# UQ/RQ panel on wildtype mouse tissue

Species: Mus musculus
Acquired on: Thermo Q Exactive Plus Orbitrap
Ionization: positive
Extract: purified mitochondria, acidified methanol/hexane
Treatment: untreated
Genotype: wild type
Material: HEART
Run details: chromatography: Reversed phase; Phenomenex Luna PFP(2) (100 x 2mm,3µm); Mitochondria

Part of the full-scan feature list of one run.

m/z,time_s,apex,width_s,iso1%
605.413,427,1.8e4,17,-
907.645,428,2.1e4,22,-
818.461,428,2.1e4,6,-
787.608,429,2.1e4,17,-
653.632,429,1.9e4,35,-
780.557,429,1.8e4,23,-
705.512,429,1.7e4,33,-
674.507,429,1.5e4,47,-
710.661,429,1.4e4,34,62
837.583,429,1.4e4,14,-
631.538,429,3.0e4,23,-
643.365,429,2.8e4,19,-
661.508,429,2.3e4,4,-
863.616,429,2.0e4,17,56
611.354,429,1.6e4,29,-
693.462,429,1.6e4,6,-
861.494,429,1.5e4,19,-
784.587,429,1.5e4,17,-
700.555,429,1.5e4,6,-
886.696,429,1.5e4,18,-
951.656,429,1.4e4,17,-
791.559,430,2.0e4,28,-
701.409,430,1.9e4,25,44
854.581,430,1.8e4,31,-
648.463,431,1.4e4,41,-
797.539,432,1.5e4,17,-
746.572,433,1.8e4,6,-
624.617,433,1.7e4,10,-
619.444,433,1.7e4,7,-
789.612,433,1.5e4,19,-
858.670,434,1.7e4,22,-
604.616,434,1.7e4,4,-
840.551,434,1.6e4,4,-
693.468,434,1.4e4,7,-
776.587,436,1.6e4,5,-
792.575,437,2.1e4,31,-
649.441,437,1.6e4,18,-
731.496,438,1.6e4,25,-
917.702,440,1.9e4,15,-
907.656,440,1.7e4,17,-
